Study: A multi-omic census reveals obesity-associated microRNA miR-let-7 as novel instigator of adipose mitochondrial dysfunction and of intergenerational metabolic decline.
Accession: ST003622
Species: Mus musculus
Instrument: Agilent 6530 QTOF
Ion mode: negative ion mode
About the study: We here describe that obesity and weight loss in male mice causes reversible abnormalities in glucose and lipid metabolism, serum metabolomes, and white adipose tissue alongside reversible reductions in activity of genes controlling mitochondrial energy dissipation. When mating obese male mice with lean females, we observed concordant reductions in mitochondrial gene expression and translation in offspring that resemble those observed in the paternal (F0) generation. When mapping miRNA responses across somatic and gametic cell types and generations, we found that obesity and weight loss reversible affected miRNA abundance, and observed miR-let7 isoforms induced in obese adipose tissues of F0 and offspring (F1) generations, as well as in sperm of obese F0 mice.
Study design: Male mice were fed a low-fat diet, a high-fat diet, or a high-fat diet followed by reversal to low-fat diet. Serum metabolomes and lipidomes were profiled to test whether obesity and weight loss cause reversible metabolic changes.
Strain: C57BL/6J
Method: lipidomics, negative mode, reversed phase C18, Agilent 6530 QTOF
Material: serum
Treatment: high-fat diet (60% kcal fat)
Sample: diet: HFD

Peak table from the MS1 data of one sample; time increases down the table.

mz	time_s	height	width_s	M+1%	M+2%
181.064	723	1.2e3	3	-	-
958.975	723	1.1e3	21	-	-
605.004	723	1.6e3	24	-	-
385.003	724	1.2e3	16	-	-
403.123	724	1.1e3	16	-	-
363.252	724	1.1e3	16	-	-
447.023	724	3.0e3	12	-	-
531.004	724	1.6e3	6	-	-
1018.989	724	1.1e3	10	-	-
226.000	725	1.5e3	6	-	-
261.134	725	1.2e3	5	-	-
499.038	725	2.3e3	50	-	-
233.031	726	1.7e3	14	-	-
663.037	726	1.7e3	11	-	-
717.036	726	1.3e3	4	-	-
612.312	726	1.2e3	10	-	-
303.004	726	1.1e3	4	-	-
792.855	726	1.1e3	9	-	-
146.971	727	1.5e3	25	-	-
693.009	727	1.3e3	13	-	-
367.022	727	1.3e3	7	-	-
241.097	727	1.1e3	9	-	-
282.254	727	1.7e3	7	-	-
469.271	727	1.4e3	5	-	-
529.007	728	1.9e3	6	-	-
487.308	728	1.4e3	5	-	-
195.083	728	1.2e3	15	-	-
895.013	729	1.4e3	10	-	-
358.997	730	2.2e3	103	-	-
308.000	730	1.7e3	25	-	-
151.000	730	1.4e3	103	-	-
100.999	730	2.5e3	13	-	-
482.156	730	1.2e3	4	-	-
480.981	730	1.1e3	15	-	-
169.061	731	1.2e3	7	-	-
389.031	731	2.5e3	52	-	-
220.999	731	1.7e3	7	-	-
463.188	731	1.2e3	10	-	-
538.025	731	1.2e3	41	-	-
359.185	731	1.1e3	3	-	-
113.072	732	2.7e3	11	-	-
438.969	732	2.2e3	289	-	-
240.980	732	2.1e3	24	-	-
611.012	732	1.7e3	35	-	-
806.996	732	1.7e3	137	-	-
239.000	732	1.5e3	10	-	-
157.085	732	1.1e3	5	-	-
531.010	732	1.7e3	7	-	-
793.011	732	1.1e3	37	-	-
423.126	733	1.7e3	16	-	-
717.032	733	1.5e3	9	-	-
181.071	733	1.5e3	5	-	-
482.152	733	1.4e3	41	-	-
718.016	733	1.4e3	35	-	-
711.019	733	1.3e3	8	-	-
469.206	733	2.3e3	30	-	-
271.089	733	1.6e3	7	-	-
799.032	733	1.1e3	6	-	-
308.002	734	1.5e3	4	-	-
383.014	734	1.1e3	16	-	-
155.002	734	3.3e3	67	-	-
225.022	734	1.9e3	6	-	-
465.016	734	1.6e3	83	-	-
775.010	734	1.2e3	29	-	-
303.000	734	1.2e3	44	-	-
504.999	735	2.2e3	237	-	-
219.009	735	1.3e3	4	-	-
594.978	735	1.2e3	14	-	-
102.935	735	1.2e3	97	-	-
253.032	735	2.1e3	32	-	-
656.887	735	1.6e3	6	-	-
792.866	735	1.6e3	5	-	-
725.001	735	1.4e3	6	-	-
711.014	735	1.2e3	3	-	-
233.031	736	1.9e3	5	-	-
687.004	736	1.7e3	79	-	-
478.990	736	1.6e3	145	-	-
1080.981	736	1.2e3	90	-	-
139.006	736	1.2e3	2	-	-
547.996	736	1.1e3	15	-	-
745.029	736	1.5e3	11	-	-
202.034	736	1.4e3	17	-	-
182.991	737	1.3e3	22	-	-
827.003	737	1.1e3	8	-	-
447.020	737	2.8e3	9	-	-
341.109	737	1.9e3	6	-	-
657.014	737	1.1e3	6	-	-
101.019	738	1.7e3	24	-	-
282.252	738	1.6e3	59	-	-
301.008	738	1.5e3	9	-	-
403.117	738	1.1e3	15	-	-
447.030	738	2.7e3	4	36	-
101.000	738	2.2e3	13	-	-
663.037	738	1.7e3	18	-	-
239.002	738	1.3e3	3	-	-
285.028	738	1.1e3	3	-	-
241.093	738	1.1e3	7	-	-
487.305	739	1.7e3	36	-	-
997.011	739	1.4e3	42	-	-
483.140	739	1.1e3	32	-	-
